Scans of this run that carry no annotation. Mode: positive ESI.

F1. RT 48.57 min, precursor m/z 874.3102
Peak m/z,height
95.099,0.058
147.946,0.053
195.031,0.075
228.068,0.064
271.998,0.059
314.315,1.000
315.293,0.050
411.967,0.058
424.138,0.064
552.869,0.045
575.397,0.266
575.716,0.045
577.592,0.385
601.424,0.141
601.812,0.196
603.452,0.119
633.618,0.072
634.085,0.055

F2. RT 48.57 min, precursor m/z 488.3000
Peak m/z,height
56.985,0.131
74.108,1.000
102.079,0.065
119.038,0.267
127.129,0.067
128.037,0.078
220.774,0.046
230.821,0.052
278.213,0.050
312.328,0.047
327.232,0.827
341.233,0.054
342.402,0.060
346.889,0.059
349.918,0.068
435.452,0.103
450.384,0.050
453.299,0.083

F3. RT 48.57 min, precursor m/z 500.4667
Peak m/z,height
58.925,0.102
74.016,1.000
74.980,0.145
88.059,0.111
102.092,0.379
159.133,0.051
164.903,0.042
202.191,0.165
203.056,0.045
242.942,0.046
245.222,0.077
265.191,0.096
285.289,0.054
361.924,0.042
384.832,0.160
417.705,0.064
440.714,0.045
483.130,0.066

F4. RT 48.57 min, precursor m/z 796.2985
Peak m/z,height
103.087,0.109
184.011,1.000
356.849,0.058
383.107,0.052
384.694,0.045
400.691,0.047
426.751,0.061
440.760,0.052
468.844,0.104
483.947,0.052
511.038,0.185
525.914,0.169
552.974,0.301
553.466,0.074
557.763,0.066
584.873,0.074
585.209,0.069
613.645,0.051

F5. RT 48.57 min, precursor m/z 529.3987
Peak m/z,height
86.101,0.160
87.099,0.115
88.093,0.465
103.056,0.611
104.113,0.958
105.023,0.296
108.975,0.113
179.098,0.224
184.153,1.000
185.012,0.260
202.188,0.192
356.837,0.147
369.332,0.933
369.679,0.348
443.075,0.126
488.143,0.105
512.410,0.200
524.819,0.100

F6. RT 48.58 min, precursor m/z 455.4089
Peak m/z,height
57.030,0.258
70.946,0.173
101.095,0.113
102.073,0.579
149.013,0.156
166.111,0.185
167.100,0.206
185.059,0.183
213.099,0.110
231.069,1.000
233.204,0.108
329.096,0.127
355.925,0.305
357.392,0.203
357.917,0.451
371.785,0.204
385.860,0.339
413.204,0.116

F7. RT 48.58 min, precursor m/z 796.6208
Peak m/z,height
83.030,0.046
86.041,0.124
95.030,0.029
102.017,0.104
109.078,0.046
156.060,0.032
184.102,1.000
184.958,0.100
217.186,0.029
299.710,0.027
426.375,0.029
524.438,0.106
524.781,0.028
538.600,0.041
539.623,0.047
656.485,0.053
687.263,0.037
779.556,0.027

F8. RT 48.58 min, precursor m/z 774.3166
Peak m/z,height
102.054,0.278
184.074,0.238
316.331,0.316
356.799,0.446
384.975,0.312
399.772,0.321
426.832,0.799
441.806,0.309
468.865,0.934
483.741,0.502
510.964,1.000
514.732,0.454
526.882,0.190
542.893,0.592
579.032,0.466
591.906,0.264
606.046,0.666
716.095,0.646

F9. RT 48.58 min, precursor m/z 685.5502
Peak m/z,height
73.018,0.128
73.983,0.050
91.111,0.046
221.205,0.043
226.086,0.052
228.182,0.057
240.089,0.059
300.115,0.087
341.824,0.051
355.080,0.074
356.217,0.052
358.845,0.135
360.163,0.070
430.093,0.153
518.182,0.064
567.626,0.048
570.229,0.095
570.603,1.000

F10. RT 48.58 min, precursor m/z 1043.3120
Peak m/z,height
371.848,0.182
384.781,1.000
399.802,0.202
400.755,0.343
426.696,0.496
441.802,0.210
468.694,0.375
482.841,0.358
502.664,0.176
510.874,0.557
511.278,0.179
525.917,0.261
552.716,0.632
553.092,0.808
557.757,0.255
563.070,0.185
580.914,0.204
585.162,0.230

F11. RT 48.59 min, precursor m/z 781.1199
Peak m/z,height
88.061,1.000
146.873,0.093
184.096,0.295
383.901,0.133
426.172,0.104
441.005,0.114
467.651,0.109
509.814,0.422
524.727,0.119
550.893,0.130
551.899,0.689
573.419,0.088
576.540,0.243
584.000,0.256
597.494,0.088
598.323,0.177
668.272,0.095
722.591,0.229

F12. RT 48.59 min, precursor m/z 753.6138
Peak m/z,height
124.927,0.027
184.032,1.000
185.095,0.245
186.027,0.125
224.916,0.020
440.738,0.022
484.438,0.021
525.030,0.037
535.021,0.020
550.998,0.024
570.581,0.053
696.734,0.021

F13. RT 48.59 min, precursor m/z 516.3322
Peak m/z,height
73.961,0.095
85.104,0.327
88.082,1.000
89.011,0.272
90.103,0.104
101.882,0.107
119.082,0.649
135.142,0.126
139.073,0.121
155.123,0.195
198.161,0.095
326.913,0.099
327.234,0.295
350.285,0.098
355.180,0.438
355.663,0.111
422.141,0.210
468.408,0.130

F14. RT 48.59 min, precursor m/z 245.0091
Peak m/z,height
54.895,0.647
55.955,0.262
83.027,0.496
84.074,0.375
94.968,0.149
99.077,1.000
111.095,0.199
114.957,0.205
119.044,0.600
132.974,0.176
144.967,0.439
147.134,0.150
160.900,0.267
162.995,0.551
189.091,0.137
202.907,0.155
217.180,0.354
227.074,0.246

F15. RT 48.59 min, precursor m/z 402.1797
Peak m/z,height
56.950,0.535
71.064,0.778
91.002,0.260
149.103,1.000
167.070,0.284
168.930,0.281
224.119,0.502
224.865,0.249
226.110,0.420
226.933,0.653
228.043,0.544
241.935,0.417
298.314,0.515
298.915,0.289
300.124,0.236
300.991,0.252
302.016,0.395
363.201,0.401

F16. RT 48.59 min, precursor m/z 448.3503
Peak m/z,height
56.974,0.301
71.018,0.304
72.969,0.158
74.030,0.119
84.991,0.363
91.095,0.103
99.038,0.221
133.013,0.128
141.958,0.138
149.030,1.000
150.034,0.482
166.988,0.202
327.159,0.135
344.180,0.125
359.996,0.193
361.018,0.144
361.920,0.403
362.300,0.185

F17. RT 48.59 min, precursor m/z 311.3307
Peak m/z,height
55.031,0.025
57.031,0.068
58.903,0.027
68.999,0.044
73.052,0.209
83.118,0.038
85.042,0.021
90.954,0.149
97.073,0.055
111.041,0.040
221.056,0.717
225.006,0.310
227.150,0.085
238.998,1.000

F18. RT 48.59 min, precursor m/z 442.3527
Peak m/z,height
58.921,0.204
59.914,0.076
88.114,1.000
99.077,0.429
99.979,0.142
101.994,0.161
115.116,0.050
116.951,0.115
295.762,0.044
351.784,0.041
353.074,0.176
356.867,0.092
372.381,0.086
372.830,0.044
386.765,0.051
400.420,0.076
400.804,0.066
425.328,0.042

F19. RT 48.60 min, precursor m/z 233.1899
Peak m/z,height
54.898,0.371
57.003,0.710
58.891,0.357
81.101,0.234
93.125,0.449
104.990,0.496
107.034,0.363
119.007,0.282
121.111,0.464
135.119,0.330
162.987,0.349
173.043,0.249
175.073,0.205
177.004,1.000
177.929,0.260
191.075,0.536
205.101,0.369
215.108,0.721

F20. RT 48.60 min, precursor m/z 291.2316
Peak m/z,height
56.986,0.302
58.916,0.246
83.013,0.081
85.093,0.143
105.015,0.150
109.055,0.115
121.066,1.000
135.016,0.113
146.942,0.122
173.097,0.090
174.914,0.109
175.219,0.093
197.036,0.434
212.980,0.149
231.135,0.097
245.169,0.097
249.020,0.092
272.968,0.109

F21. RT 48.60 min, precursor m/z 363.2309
Peak m/z,height
57.006,0.367
70.958,0.021
82.972,0.035
102.104,0.920
121.080,0.027
134.916,0.021
143.093,0.022
149.046,1.000
184.188,0.032
197.088,0.022
250.964,0.113
306.835,0.039
345.143,0.025

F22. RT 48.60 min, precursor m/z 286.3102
Peak m/z,height
54.957,0.115
56.979,1.000
69.088,0.108
81.006,0.141
83.017,0.262
88.102,0.133
99.095,0.131
109.037,0.099
111.144,0.130
123.081,0.152
125.091,0.114
144.024,0.178
163.155,0.107
241.179,0.098
243.971,0.126
251.106,0.115
268.984,0.127
270.090,0.097

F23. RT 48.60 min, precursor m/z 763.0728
Peak m/z,height
83.986,0.100
88.123,0.544
102.091,1.000
183.959,0.093
281.167,0.098
285.352,0.162
286.197,0.292
376.351,0.123
402.293,0.125
451.178,0.125
476.736,0.191
509.785,0.096
525.365,0.124
547.192,0.111
618.793,0.098
630.665,0.137
702.893,0.183
763.083,0.177

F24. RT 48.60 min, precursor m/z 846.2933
Peak m/z,height
149.148,0.325
167.058,0.325
183.129,0.239
221.084,0.335
225.042,1.000
227.245,0.160
239.101,0.741
286.308,0.282
294.908,0.279
299.101,0.351
299.844,0.164
313.143,0.168
355.844,0.231
369.027,0.188
369.366,0.162
443.367,0.247
575.772,0.170
603.670,0.186

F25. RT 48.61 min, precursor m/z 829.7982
Peak m/z,height
81.093,0.031
83.065,0.031
85.075,0.048
87.919,0.028
95.057,0.056
109.073,0.042
125.108,0.021
184.024,0.134
206.995,0.024
225.172,0.083
254.288,0.042
272.335,0.037
523.392,0.288
524.023,0.045
569.553,0.024
570.557,1.000
571.042,0.057
646.389,0.046

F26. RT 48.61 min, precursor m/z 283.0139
Peak m/z,height
54.927,0.101
88.052,0.384
142.084,1.000

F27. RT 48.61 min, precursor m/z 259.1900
Peak m/z,height
54.945,0.547
56.979,0.743
68.959,0.352
70.959,0.384
81.053,0.648
99.011,1.000
105.056,0.485
121.038,0.461
122.937,0.744
129.104,0.415
147.094,0.998
149.179,0.433
156.888,0.379
160.955,0.554
175.137,0.457
198.963,0.346
203.029,0.464
241.257,0.344

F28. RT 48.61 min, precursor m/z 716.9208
Peak m/z,height
357.878,0.360
384.705,0.394
385.813,0.634
399.668,0.202
400.676,0.321
426.768,0.337
427.723,0.748
442.852,0.372
469.813,0.757
484.767,0.399
510.909,0.280
511.933,1.000
515.809,0.316
522.832,0.302
543.853,0.340
579.984,0.510
592.859,0.333
606.939,0.657

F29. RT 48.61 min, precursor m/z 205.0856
Peak m/z,height
81.076,0.125
88.025,0.207
96.033,0.119
111.116,0.125
118.017,0.128
119.074,0.276
120.006,0.182
122.101,0.282
124.061,0.506
134.985,0.178
136.013,0.241
149.100,0.268
149.943,1.000
160.197,0.184
161.950,0.115
177.938,0.745
188.016,0.194
191.095,0.118

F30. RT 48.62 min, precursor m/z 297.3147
Peak m/z,height
56.935,0.123
68.992,0.115
72.989,0.112
81.096,0.229
83.045,0.125
91.017,0.329
93.064,0.152
96.993,0.106
111.080,0.087
135.123,0.066
225.065,0.431
226.171,0.300
227.031,1.000
228.966,0.212
237.092,0.062
280.830,0.083
282.851,0.092
283.173,0.067

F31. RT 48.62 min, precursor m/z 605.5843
Peak m/z,height
69.103,0.126
70.988,0.262
81.104,0.213
83.098,0.184
85.084,0.150
95.016,0.291
97.072,0.290
109.007,0.132
121.046,0.146
123.070,0.139
135.073,0.116
137.013,0.198
265.112,0.263
299.237,0.733
346.299,0.944
514.842,0.135
563.759,0.109
570.589,1.000

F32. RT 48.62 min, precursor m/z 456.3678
Peak m/z,height
58.936,1.000
84.998,0.497
103.038,0.372
147.893,0.351
232.153,0.390
251.271,0.585
265.216,0.470
277.169,0.502
306.268,0.539
309.042,0.373
314.915,0.362
356.381,0.437
357.016,0.948
358.869,0.603
396.245,0.365
412.212,0.487
438.312,0.585
439.268,0.686

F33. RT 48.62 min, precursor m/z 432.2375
Peak m/z,height
84.936,0.081
99.002,0.117
109.136,0.045
119.125,1.000
128.967,0.057
133.031,0.065
135.064,0.404
147.111,0.094
150.018,0.079
167.176,0.084
217.873,0.039
281.302,0.072
346.146,0.042
359.850,0.060
360.750,0.057
361.872,0.092
414.110,0.074
416.147,0.047

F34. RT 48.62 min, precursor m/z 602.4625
Peak m/z,height
67.017,0.254
68.923,0.225
81.058,0.426
95.048,0.413
135.069,0.269
149.123,0.262
311.087,0.233
356.817,0.219
384.750,0.395
399.664,0.450
412.489,1.000
434.211,0.216
454.782,0.411
469.783,0.337
483.857,0.285
496.866,0.439
511.976,0.554
539.029,0.274

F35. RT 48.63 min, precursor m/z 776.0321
Peak m/z,height
356.689,0.232
384.726,0.659
400.813,0.193
426.773,0.503
441.776,0.304
468.832,0.764
483.938,0.378
495.721,0.234
510.886,1.000
514.844,0.795
515.801,0.167
526.898,0.216
542.987,0.572
553.042,0.283
578.810,0.274
579.134,0.320
605.922,0.501
715.911,0.610

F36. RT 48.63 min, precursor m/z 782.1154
Peak m/z,height
86.052,0.033
184.028,1.000
384.683,0.023
426.790,0.043
468.778,0.028
510.995,0.055
526.000,0.024
552.941,0.176
553.521,0.023
585.001,0.083
599.550,0.057
723.431,0.027

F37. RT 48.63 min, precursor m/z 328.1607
Peak m/z,height
56.936,0.038
71.073,0.032
72.990,0.062
83.054,0.035
90.936,0.082
95.046,0.045
97.119,0.036
98.951,0.142
111.109,0.041
211.199,0.046
221.058,0.698
225.043,0.308
234.157,0.035
239.035,1.000
243.788,0.051
251.090,0.036
252.036,0.029
275.204,0.033

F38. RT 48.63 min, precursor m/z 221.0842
Peak m/z,height
44.926,0.051
56.992,0.070
73.026,0.192
74.971,0.073
81.040,0.035
88.973,0.031
90.963,0.282
93.013,0.168
95.061,0.045
111.113,0.034
121.151,0.040
135.151,0.036
139.012,0.034
148.984,1.000
167.000,0.051
177.000,0.086
205.146,0.033
208.893,0.052

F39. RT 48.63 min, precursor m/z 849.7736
Peak m/z,height
81.082,0.138
97.045,0.097
102.133,0.071
137.094,0.101
184.121,0.124
185.064,0.090
239.178,0.083
549.462,0.309
550.569,0.604
551.455,0.176
552.552,0.517
575.520,0.300
576.572,1.000
578.413,0.422
578.781,0.378
603.624,0.072
604.570,0.188
666.606,0.157

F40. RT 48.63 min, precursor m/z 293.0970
Peak m/z,height
58.974,0.157
68.902,0.035
70.940,0.040
83.005,0.043
101.102,1.000
121.104,0.035
122.979,0.632
133.062,0.050
149.022,0.165
153.091,0.045
177.103,0.038
181.068,0.073
192.966,0.034
197.020,0.100
208.993,0.039
233.081,0.056
237.126,0.078
257.225,0.041

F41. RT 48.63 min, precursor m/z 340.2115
Peak m/z,height
56.968,1.000
58.922,0.236
69.043,0.280
83.017,0.315
97.038,0.264
112.070,0.186
151.080,0.183
182.093,0.212
192.894,0.235
209.200,0.190
210.103,0.427
213.048,0.341
221.057,0.212
249.205,0.775
267.297,0.409
284.151,0.204
295.144,0.184
305.261,0.209

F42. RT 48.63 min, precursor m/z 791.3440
Peak m/z,height
95.115,0.045
102.110,0.278
142.040,0.094
184.048,0.654
231.183,0.074
270.172,0.039
314.265,0.431
314.732,0.042
315.309,1.000
338.755,0.045
409.934,0.034
523.112,0.037
548.856,0.034
618.374,0.035
651.564,0.155
694.452,0.033
714.012,0.059
775.471,0.406

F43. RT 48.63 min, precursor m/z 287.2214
Peak m/z,height
54.970,0.259
56.971,0.214
63.025,0.162
69.012,0.375
80.977,0.209
82.968,0.124
94.983,0.169
97.048,0.120
99.023,1.000
107.045,0.177
121.060,0.111
124.996,0.135
135.128,0.170
147.133,0.226
199.036,0.131
212.951,0.137
269.100,0.265
287.225,0.949

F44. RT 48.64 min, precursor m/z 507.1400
Peak m/z,height
88.059,0.461
122.858,0.245
124.035,0.681
133.020,0.214
201.989,0.261
292.343,0.188
353.870,1.000
367.031,0.184
367.354,0.176
378.918,0.449
380.921,0.239
382.123,0.545
395.869,0.217
412.127,0.596
424.024,0.516
465.740,0.205
466.212,0.195
467.158,0.170

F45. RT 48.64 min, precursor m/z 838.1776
Peak m/z,height
102.097,1.000
103.065,0.167
183.990,0.577
241.077,0.112
290.055,0.114
357.289,0.104
399.949,0.124
424.048,0.103
426.785,0.091
428.763,0.099
481.726,0.118
514.568,0.086
525.998,0.249
543.065,0.087
552.871,0.268
584.838,0.138
602.164,0.089
614.211,0.127

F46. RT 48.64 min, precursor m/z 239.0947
Peak m/z,height
56.920,0.396
71.042,0.211
73.991,0.146
89.028,0.217
91.021,0.269
92.032,0.139
97.040,0.189
103.035,0.124
119.151,0.139
121.046,0.312
123.939,0.116
133.937,0.122
145.162,0.112
183.978,0.131
194.122,0.161
197.898,0.162
222.074,1.000
223.173,0.120

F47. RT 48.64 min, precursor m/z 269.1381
Peak m/z,height
55.011,0.264
55.977,0.114
57.018,0.434
57.991,0.153
69.043,0.112
70.102,0.120
81.049,0.106
83.117,0.139
95.077,0.093
98.985,1.000
100.039,0.483
109.057,0.089
158.137,0.446
170.006,0.124
181.107,0.073
196.097,0.093
214.012,0.078
228.144,0.201

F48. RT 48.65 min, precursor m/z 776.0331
Peak m/z,height
88.083,0.140
386.693,0.241
400.889,0.134
428.845,0.293
443.668,0.242
470.831,0.296
485.858,0.187
497.967,0.219
512.992,1.000
516.674,0.226
527.921,0.158
543.729,0.202
544.788,0.339
545.318,0.181
554.948,0.264
580.950,0.333
607.982,0.171
717.930,0.386

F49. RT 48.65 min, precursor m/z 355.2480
Peak m/z,height
57.022,0.154
67.029,0.032
68.960,0.040
72.992,0.712
74.882,0.031
83.120,0.046
91.045,0.837
95.048,0.072
123.014,0.043
133.063,0.033
149.067,0.045
165.073,0.070
221.064,0.054
249.157,0.229
267.162,0.130
268.828,0.140
277.190,0.043
285.050,1.000

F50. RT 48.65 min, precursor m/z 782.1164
Peak m/z,height
85.944,0.039
88.086,0.314
89.111,0.055
184.071,1.000
184.936,0.111
458.563,0.023
468.864,0.021
469.851,0.026
483.852,0.031
484.947,0.023
511.839,0.040
525.773,0.023
526.771,0.046
553.981,0.113
557.904,0.023
586.039,0.065
589.983,0.030
600.501,0.031

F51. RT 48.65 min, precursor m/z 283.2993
Peak m/z,height
54.937,0.112
88.105,0.382
142.004,1.000

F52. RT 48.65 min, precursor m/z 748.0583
Peak m/z,height
74.086,0.043
88.056,1.000
89.047,0.043
102.087,0.169
111.108,0.048
433.685,0.062
440.728,0.061
457.517,0.060
458.558,0.044
481.815,0.046
486.960,0.045
500.938,0.051
536.985,0.040
539.732,0.045
543.044,0.118
624.793,0.045
640.890,0.088
704.744,0.075

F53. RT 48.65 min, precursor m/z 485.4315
Peak m/z,height
58.957,0.785
81.026,0.086
88.058,0.141
102.138,1.000
103.095,0.080
122.165,0.071
184.213,0.074
201.967,0.218
234.088,0.084
284.162,0.135
285.117,0.119
356.785,0.092
357.157,0.102
357.679,0.388
365.977,0.066
372.133,0.085
374.048,0.153
429.278,0.083

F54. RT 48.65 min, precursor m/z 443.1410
Peak m/z,height
56.961,0.060
71.088,0.110
121.136,0.054
139.082,0.134
149.041,0.023
167.012,0.020
185.171,0.306
203.087,1.000
221.078,0.020
222.118,0.023
239.091,0.027
240.041,0.027
315.208,0.023

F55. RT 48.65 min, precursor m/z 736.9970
Peak m/z,height
75.106,0.073
88.099,0.275
102.128,1.000
399.693,0.073
426.903,0.238
441.896,0.129
468.790,0.171
469.227,0.090
482.893,0.077
483.789,0.127
499.897,0.085
510.825,0.456
525.848,0.274
552.914,0.535
584.855,0.118
619.776,0.076
658.782,0.134
718.736,0.082

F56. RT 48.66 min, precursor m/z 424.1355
Peak m/z,height
89.090,0.062
99.002,1.000
101.033,0.041
102.064,0.070
133.117,0.037
145.080,0.053
149.061,0.047
201.995,0.102
239.214,0.102
284.794,0.048
352.098,0.062
353.003,0.102
353.953,0.260
355.896,0.071
368.143,0.036
381.811,0.273
382.343,0.051
382.744,0.039

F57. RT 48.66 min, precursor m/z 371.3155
Peak m/z,height
73.038,1.000
75.045,0.171
91.050,0.807
93.041,0.176
102.111,0.174
112.005,0.211
130.104,0.196
149.011,0.223
186.924,0.146
270.979,0.459
284.999,0.557
286.903,0.746
287.219,0.425
300.855,0.278
302.932,0.184
355.097,0.295
356.957,0.432
359.857,0.243

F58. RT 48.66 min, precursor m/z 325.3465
Peak m/z,height
54.894,0.211
56.984,1.000
69.010,0.390
71.046,0.749
95.117,0.172
97.106,0.556
101.052,0.301
109.069,0.469
111.134,0.294
121.082,0.259
122.993,0.206
134.828,0.129
209.024,0.265
229.021,0.139
238.840,0.277
265.166,0.248
279.275,0.139
307.096,0.255

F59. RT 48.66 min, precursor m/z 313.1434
Peak m/z,height
54.932,0.448
56.974,0.306
68.965,0.182
71.046,0.253
81.096,0.435
91.012,0.588
91.937,0.334
92.977,0.159
97.072,0.186
121.082,0.510
139.110,0.973
149.033,0.390
149.977,0.199
185.120,0.212
203.053,1.000
225.027,0.163
226.060,0.456
227.031,0.152

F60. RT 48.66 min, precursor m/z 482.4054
Peak m/z,height
56.911,0.202
71.083,0.193
85.108,0.152
89.064,0.923
100.120,0.116
102.099,0.221
104.029,0.154
105.116,0.142
141.934,0.230
177.089,0.458
283.066,0.335
310.351,0.126
354.865,0.140
370.900,0.298
398.667,0.167
404.019,0.290
464.215,0.148
482.412,1.000

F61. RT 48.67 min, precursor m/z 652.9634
Peak m/z,height
197.174,0.169
358.689,0.132
386.760,0.346
387.409,0.140
401.727,0.205
428.793,0.464
443.840,0.205
470.010,0.127
470.887,0.753
485.071,0.164
485.975,0.158
512.882,0.708
527.717,0.242
528.027,0.224
544.912,0.136
554.780,0.124
555.117,1.000
586.837,0.292

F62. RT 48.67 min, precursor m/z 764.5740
Peak m/z,height
102.065,1.000
185.205,0.021
186.937,0.028
195.003,0.024
330.986,0.026
394.765,0.027
465.493,0.023
485.748,0.034
527.083,0.021
564.076,0.032
585.810,0.022
599.465,0.024
624.381,0.023
658.434,0.024
663.943,0.028
702.201,0.035

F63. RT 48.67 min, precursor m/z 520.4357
Peak m/z,height
56.980,0.038
84.932,0.029
86.007,0.031
88.021,0.161
102.046,1.000
158.911,0.030
184.087,0.474
226.146,0.029
263.921,0.032
264.234,0.079
282.331,0.027
299.963,0.057
309.008,0.024
334.023,0.026
355.121,0.036
383.301,0.051
416.262,0.025
502.493,0.074

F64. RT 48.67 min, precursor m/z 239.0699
Peak m/z,height
56.976,0.299
59.025,0.132
69.075,0.082
71.050,0.082
72.972,0.367
81.027,0.094
85.098,0.084
89.061,0.270
90.981,0.531
95.076,0.166
104.990,0.350
109.114,0.128
119.123,0.086
123.034,0.109
133.063,0.101
163.028,0.097
197.017,0.118
221.126,1.000

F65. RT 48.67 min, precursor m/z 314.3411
Peak m/z,height
54.920,0.322
57.017,0.067
71.014,0.033
81.024,0.198
91.061,1.000
92.093,0.572
99.027,0.039
148.926,0.388
150.006,0.319
153.065,0.022
225.169,0.437
225.975,0.056

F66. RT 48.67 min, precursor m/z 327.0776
Peak m/z,height
57.020,0.107
73.017,0.063
88.040,0.034
91.030,0.047
95.098,0.029
98.972,0.161
152.962,0.025
215.928,0.023
221.088,0.702
225.039,0.301
226.902,0.037
229.007,0.034
230.031,0.022
232.841,0.031
233.919,0.082
238.967,1.000
247.126,0.025
265.185,0.027

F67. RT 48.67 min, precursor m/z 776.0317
Peak m/z,height
147.124,0.328
256.149,0.343
354.932,0.365
386.674,0.372
411.029,0.640
423.670,0.380
424.151,0.333
472.020,0.420
511.823,0.645
514.100,0.792
517.833,0.338
525.103,0.354
550.144,1.000
582.023,0.583
594.708,0.591
641.382,0.375
673.689,0.360
719.106,0.926

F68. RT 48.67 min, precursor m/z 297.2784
Peak m/z,height
56.985,0.246
69.020,0.093
70.961,0.077
72.982,0.262
75.049,0.055
80.999,0.107
83.017,0.073
91.018,0.242
92.988,0.069
97.010,0.070
111.135,0.068
148.981,0.050
224.978,0.350
225.975,0.244
226.979,1.000
229.109,0.141
281.122,0.075
283.003,0.145

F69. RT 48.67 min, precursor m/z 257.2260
Peak m/z,height
56.937,1.000
69.063,0.539
71.001,0.319
80.992,0.444
83.084,0.314
95.069,0.548
96.982,0.315
109.143,0.409
121.157,0.339
123.087,0.239
142.071,0.363
147.029,0.434
155.150,0.239
161.020,0.338
183.043,0.632
201.220,0.349
211.081,0.335
214.959,0.225

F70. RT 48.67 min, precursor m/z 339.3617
Peak m/z,height
54.963,0.277
56.987,0.749
69.005,0.927
71.029,0.454
71.986,0.256
81.065,0.381
83.105,0.976
84.071,0.287
95.099,0.494
96.038,0.276
97.130,1.000
111.119,0.429
114.026,0.250
121.019,0.309
136.141,0.251
283.165,0.250
304.273,0.639
322.303,0.556

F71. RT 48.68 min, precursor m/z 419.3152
Peak m/z,height
71.008,0.389
72.036,0.127
80.937,0.091
85.067,0.223
86.055,0.148
88.117,0.086
89.085,0.121
94.978,0.192
123.078,0.110
148.877,0.100
149.992,0.189
171.067,1.000
171.995,0.321
217.110,0.091
245.069,0.092
299.165,0.089
403.179,0.101
404.472,0.078

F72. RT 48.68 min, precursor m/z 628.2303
Peak m/z,height
91.048,0.395
95.122,0.276
133.021,0.457
159.102,0.201
221.042,0.201
223.162,0.998
224.770,0.237
225.146,0.358
227.013,0.284
238.986,0.284
241.255,0.234
301.108,0.201
341.363,1.000
342.308,0.526
354.986,0.227
371.107,0.288
479.866,0.228
610.704,0.297

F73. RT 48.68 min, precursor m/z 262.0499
Peak m/z,height
55.075,0.483
56.957,0.305
69.086,0.355
71.079,0.218
98.914,1.000
108.138,0.384
109.045,0.536
118.003,0.487
140.817,0.260
149.897,0.626
160.083,0.306
162.138,0.256
178.050,0.898
178.925,0.242
187.059,0.319
214.180,0.299
218.071,0.566
244.303,0.280

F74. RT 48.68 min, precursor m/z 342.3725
Peak m/z,height
56.967,1.000
71.042,0.430
72.988,0.234
83.079,0.200
85.075,0.386
91.076,0.129
95.012,0.110
99.124,0.526
99.970,0.193
102.111,0.416
135.179,0.141
138.990,0.119
180.955,0.149
213.134,0.114
239.916,0.112
299.936,0.151
307.187,0.112
324.102,0.133

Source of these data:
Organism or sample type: Homo sapiens
Mass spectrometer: Orbitrap Eclipse
Method: MS/MS in quadrupole linear ion trap
Material: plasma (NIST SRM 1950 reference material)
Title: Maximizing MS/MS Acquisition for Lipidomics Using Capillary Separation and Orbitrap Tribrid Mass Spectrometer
